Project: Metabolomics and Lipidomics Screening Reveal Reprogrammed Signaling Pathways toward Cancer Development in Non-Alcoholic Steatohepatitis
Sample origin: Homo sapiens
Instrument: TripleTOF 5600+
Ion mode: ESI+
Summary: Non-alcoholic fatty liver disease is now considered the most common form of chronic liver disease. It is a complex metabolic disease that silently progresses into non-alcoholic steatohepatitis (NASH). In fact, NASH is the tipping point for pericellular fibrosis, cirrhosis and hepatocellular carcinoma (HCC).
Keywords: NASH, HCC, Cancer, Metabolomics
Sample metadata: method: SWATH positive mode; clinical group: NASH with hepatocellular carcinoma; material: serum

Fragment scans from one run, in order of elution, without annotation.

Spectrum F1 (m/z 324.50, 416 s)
strong (>30%): 89.0583 133.0840 177.1113 188.0694 247.1425
medium (5-30%): 60.0794 90.0607 134.0865 146.0583 189.0707 195.1221 221.1360 239.1464 248.1439 283.1726 290.1840
weak (<5%): 87.0431 135.0904 144.0805 163.0959 178.1142 265.1645 305.1570 308.1990 309.1890 315.1342 321.1260

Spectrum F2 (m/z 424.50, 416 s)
strong (>30%): 133.0839 269.1280 285.1015 351.2083 404.2278 405.1503 406.1583 420.1882 421.1846
medium (5-30%): 87.0436 131.0707 175.0960 185.1206 207.0313 210.0545 247.1454 281.0486 295.1011 367.1935 369.1173 391.1911 392.1969 401.2438 403.1659 406.2263 407.1579 407.2918 409.1639 409.2067 410.1971 411.2246 413.2498 415.2291 417.2293 418.2666 419.1295

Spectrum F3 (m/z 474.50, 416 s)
strong (>30%): 188.0722 247.1465
medium (5-30%): 60.0823 133.0883 147.0656 189.0737 207.0353 221.0843 248.1478 269.1289 281.0533 285.1016 295.1070 341.0219 342.0242 343.0214 369.1274 429.0980 430.0918 431.0847 445.1195 446.1201 447.1237 451.1963 453.1812 455.1882 460.1764 461.2828 462.2702 463.2971 465.1786 467.1933
weak (<5%): 459.2654 461.1767 462.1456 468.1656

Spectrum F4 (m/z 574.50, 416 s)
strong (>30%): 269.1267 553.2542 555.2366 556.2399 557.2871 559.2582 561.2661 569.2174 571.2403 572.3470
medium (5-30%): 206.9818 270.1305 285.0978 349.1806 405.1536 407.1880 505.3036 506.2985 515.2609 545.2753 551.5112 556.2966 557.1887 557.2276 558.2689 559.3191 560.3242 562.2693 562.3105 563.2704 564.2596 565.1990 567.2258 570.5042 571.5232

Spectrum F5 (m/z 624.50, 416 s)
strong (>30%): 610.1823 611.1871 616.3715 617.3657
medium (5-30%): 221.0817 269.1230 281.0517 285.0973 355.0691 356.0717 357.0692 513.3050 531.3223 598.3655 599.3577 601.2900 604.3638 606.3706 610.3577 611.2715 611.3378 612.1818 612.3237 613.1865 614.2013 614.3640 615.2755 617.2611 618.3682 620.3368
weak (<5%): 232.1371 265.1602 266.9974 365.1629 602.3571 609.3998

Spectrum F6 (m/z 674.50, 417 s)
strong (>30%): 285.1048 654.3426 655.3448 656.3668 657.3690 670.3302 672.3415
medium (5-30%): 206.9862 269.1298 281.0554 341.0235 355.0735 429.0930 430.0818 515.2744 616.3809 617.3857 629.2844 638.3507 652.3583 658.3483 659.2242 660.3077 661.2802 662.3655 667.3307 668.3291 668.3911 669.3423 670.3878 671.3344 671.3864

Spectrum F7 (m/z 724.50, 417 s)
strong (>30%): 112.8982 206.9850 210.0589 247.1531 269.1317 285.1029 286.1081 515.1720 515.2859 656.3733 705.2664 706.3694 706.4262 707.3799 708.3148 709.3118 710.2675 711.3159 712.3552 715.4297 717.2474 717.3239 718.3068 719.3688 720.2888 720.4279 721.3320 722.3775

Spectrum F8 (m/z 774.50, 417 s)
strong (>30%): 269.1246 285.1017 515.2830 527.2869 751.4426 755.3990 757.4035 758.2133 758.3077 759.2307 764.2407 764.4398 765.4247 766.4205 767.4468 769.4185
medium (5-30%): 286.1081 467.3730 503.1115 516.2725 523.4076 752.4378 753.3795 753.4467 756.3671 756.4448 759.4025 760.2172 760.3076 761.4098 765.0163 768.4160 769.4917 771.3223 771.3929 771.5117

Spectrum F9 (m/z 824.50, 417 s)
strong (>30%): 285.0986 559.3035 573.3154 574.3173 809.4486 819.4608 820.4639 821.4703
medium (5-30%): 269.1236 515.2620 551.5166 565.4791 575.2802 670.5231 730.3970 749.4309 750.4132 767.9697 786.4658 794.4225 800.8591 802.4193 804.4047 805.4498 810.7684 811.3580 811.4661 812.4487 813.3903 815.3318 817.4957 819.0340 819.3218 821.3330 822.4163 822.7160

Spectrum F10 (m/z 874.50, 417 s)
strong (>30%): 851.7098 852.0449 852.3777 861.5063
medium (5-30%): 285.1024 612.3387 775.4708 851.4185 852.7209 853.0547 853.4424 854.0614 856.4362 859.0313 859.3623 859.7031 860.0371 860.3900 862.2591 862.5001 864.3539 864.6949 865.0104 865.3704 865.7146 866.5140 867.3971 867.8337 869.3625 869.4583 870.4482 872.0111 872.3728

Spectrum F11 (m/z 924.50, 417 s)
strong (>30%): 285.1003 656.3531 858.3383 864.6927 870.3372 902.5050 903.5659 904.4236 906.2631 907.0417 907.2574 908.2841 908.3394 910.4134 912.4380 915.3813 916.4929 917.3123 918.6216 920.4588 921.3727
medium (5-30%): 206.9864 515.2640 530.6698 621.5711 655.3410 667.2141 672.3381 683.3093 685.3190 905.4645 908.9075 909.8893 917.5134 921.2363 921.4273

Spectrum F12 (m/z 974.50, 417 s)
strong (>30%): 285.0997 972.6046
medium (5-30%): 112.8981 206.9837 746.5573 766.5146 886.5226 916.8804 928.4625 945.5289 953.2632 955.9229 956.5604 956.6784 958.5827 960.0535 961.4499 964.5311 967.1744 967.5330 968.7062

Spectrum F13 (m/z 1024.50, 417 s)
strong (>30%): 285.1075 994.9684 1001.1655 1003.3741 1004.0810 1006.2078 1010.3932 1012.8800 1014.3990 1019.4797 1019.6420 1020.5150 1021.4962 1022.2501
medium (5-30%): 206.9837 250.9156 286.1033 287.0979 902.3989 912.4343 1001.4336 1003.6604 1004.3495 1004.7683 1005.1105 1005.2448 1005.7240 1006.5886 1006.7857 1007.4131 1008.4533 1009.4133 1011.3929 1016.0781 1018.4969 1022.9592

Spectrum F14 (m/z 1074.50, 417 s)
strong (>30%): 285.1041 286.0960 1059.3590 1061.7720 1064.1478 1064.5579 1068.6981 1072.4517
medium (5-30%): 287.1037 515.2619 862.4807 936.7342 1010.5173 1050.7429 1052.2771 1053.9269 1055.2706 1056.4867 1057.8734 1058.9025 1059.1047 1059.8126 1062.5453 1063.2129 1063.3187 1070.1451 1071.4114 1071.5131

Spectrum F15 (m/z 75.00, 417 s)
strong (>30%): 59.0500
medium (5-30%): 53.0027 53.0381 55.0532 60.0451 61.0416 69.0445
weak (<5%): 58.8682 60.0813 65.0370 70.0662 72.0810

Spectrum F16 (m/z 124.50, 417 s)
strong (>30%): 58.0647 114.0886 118.0842
medium (5-30%): 55.0542 59.0481 59.0706 65.0379 70.0633 72.0802 73.0639 77.0382 79.0532 84.0440 84.0800 87.0255 91.0536 93.0606 96.0798 108.0807 115.0548 117.0571 121.0267 122.0949
weak (<5%): 53.0366 55.0159 56.0482 57.0690 60.0479 66.0407 71.0591 84.9593 101.0642 107.0752 119.0712 121.0643

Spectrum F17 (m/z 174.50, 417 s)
strong (>30%): 115.0534 118.0645 143.0716 144.0796 146.0592
medium (5-30%): 65.0378 72.0427 77.0381 91.0536 103.0465 116.0602 117.0592 119.0670 120.0776 127.0519 128.0512 135.0434 142.0640 145.0916 147.0613 149.0230 157.0875 162.1109 170.0583
weak (<5%): 59.0495 70.0639 84.9587 93.0647 107.0496 124.0704 129.0691 133.0611 135.1033 141.9587 163.0397 163.1227

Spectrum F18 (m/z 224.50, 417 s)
strong (>30%): 60.0812 118.0651 144.0802 146.0593 188.0698
medium (5-30%): 115.0551 117.0646 119.0683 142.0658 143.0731 145.0841 147.0626 170.0605 189.0734
weak (<5%): 91.0548 171.0636 190.0756

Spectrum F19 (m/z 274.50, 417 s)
strong (>30%): 149.0227
medium (5-30%): 120.0797 121.0278 150.0246 182.0570 205.0851 210.0517 226.0256 269.1269
weak (<5%): 133.0879 136.0761 198.0311

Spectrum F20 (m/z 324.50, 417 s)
strong (>30%): 89.0593 133.0854 177.1120 188.0707 247.1451
medium (5-30%): 134.0882 146.0601 189.0738 221.1389 239.1498 248.1478 283.1763 321.1297
weak (<5%): 60.0809 87.0440 90.0631 118.0648 144.0811 163.0942 178.1133 191.0081 195.1221 223.1450 284.1798 297.1578 309.1910

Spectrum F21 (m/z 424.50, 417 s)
strong (>30%): 269.1246 351.1995 401.2401 404.2370 405.1532 406.1531 409.1952 421.1688
medium (5-30%): 87.0426 131.0691 133.0841 175.0957 207.0322 210.0552 221.0862 226.0311 247.1421 263.1517 285.1005 295.1035 386.1872 388.1536 391.1913 392.2083 402.1735 403.1578 407.1556 408.2352 411.2248 415.2151 416.2169 418.2269 419.1397 419.3073 420.1839 422.1824

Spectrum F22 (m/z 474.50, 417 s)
strong (>30%): 188.0718 247.1451 341.0187 429.0856
medium (5-30%): 133.0869 147.0658 189.0753 207.0315 210.0530 221.0847 248.1450 269.1264 285.0962 295.1039 324.9836 342.0197 343.0227 369.1147 392.2450 430.0928 431.0821 445.1244 446.1198 447.1096 453.1784 455.1871 459.1685 459.2669 461.2772 462.1551 462.2676 463.1520 464.1405 465.1772 466.1638 467.1933

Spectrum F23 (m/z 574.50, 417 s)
strong (>30%): 553.2548 555.2289 556.2883 557.2125 557.2806 559.2505 559.3036 561.2676 562.2757 569.2113 572.3433
medium (5-30%): 210.0531 247.1474 269.1266 285.1063 349.1859 351.1940 417.2154 426.2519 505.2985 527.2838 543.2861 545.2825 551.2054 554.2433 556.2322 560.3078 564.2842 565.1968 570.2244 570.3032 571.2245

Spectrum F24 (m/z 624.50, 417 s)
strong (>30%): 355.0716 610.1843 616.3672
medium (5-30%): 221.0868 266.9950 267.9977 269.1255 281.0492 285.0969 295.1051 356.0742 357.0702 374.2071 527.2892 531.3160 553.2937 596.3439 598.3707 599.3712 605.1781 611.1851 611.2460 612.1843 612.3489 613.3254 614.3560 615.2515 617.2440 617.3710 618.3668 619.3350
weak (<5%): 147.0659 265.1512 400.9858 607.2452 610.3143

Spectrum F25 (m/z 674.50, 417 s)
strong (>30%): 654.3343 655.3448 656.3562 657.3573 670.3271 672.3298
medium (5-30%): 206.9802 247.1433 269.1260 285.0984 286.1076 341.0189 355.0671 429.0917 430.0800 569.2650 616.3814 618.3762 634.2979 638.3378 640.3837 651.2745 652.3033 653.3630 657.2850 658.3209 658.3751 659.2726 659.3690 662.3800 663.3548 666.3710 667.3356 668.2977 669.2454 671.3297

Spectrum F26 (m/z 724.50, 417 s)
strong (>30%): 206.9838 269.1237 285.1014 464.2271 642.3804 701.4477 703.2639 703.3319 704.4067 705.3218 708.3782 709.4169 711.2915 711.3653 712.2619 713.3137 713.4072 715.4020 716.3032 720.3806 722.6556
medium (5-30%): 551.4542 577.5297 654.3359 663.3796 706.3741 706.4152 716.3358 717.3263 717.4020

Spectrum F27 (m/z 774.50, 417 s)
strong (>30%): 269.1241 285.0981 515.2697 527.2810 528.2956 545.2949 753.4120 755.3832 759.2275 759.3654 760.2169 760.9137 764.4266 765.3951 766.4208 767.4135
medium (5-30%): 112.8938 206.9837 226.0268 467.3634 516.2744 586.2710 726.4912 735.3566 742.4479 750.3952 751.3802 756.3835 757.3576 761.3579 761.4182 762.3616 763.3406 768.4129 769.4279 772.4621

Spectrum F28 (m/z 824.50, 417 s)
strong (>30%): 285.0952 573.3163 805.4072 809.4353 810.4125 819.4481 820.4679
medium (5-30%): 286.1021 515.2510 559.3006 561.2620 574.2957 575.2513 580.5473 801.3123 802.3564 803.3923 804.4368 806.6379 807.2824 807.3727 808.4043 808.6787 811.3417 812.4118 813.3781 817.4944 819.3553 820.8136 822.7503

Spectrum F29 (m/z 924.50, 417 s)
strong (>30%): 285.0992 286.1052 656.3630 901.4578 902.5329 903.4799 905.4860 907.2930 908.2500 908.4475 910.3757 914.5239 915.3632 920.3604
medium (5-30%): 226.0321 657.3724 860.2845 866.3342 874.4503 882.4783 901.3390 905.4307 906.4764 906.5955 908.5581 910.5944 911.2423 912.7203 913.4753 919.4824 920.4832 920.5190 922.4995 922.9543

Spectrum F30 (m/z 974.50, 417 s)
strong (>30%): 285.0983 963.5135 972.5876
medium (5-30%): 515.2648 951.9276 952.3895 953.1872 953.5122 954.4048 956.1277 958.1597 958.9042 961.3500 962.3461 965.2764 965.5017 966.5023 967.1874 967.4865 970.0164
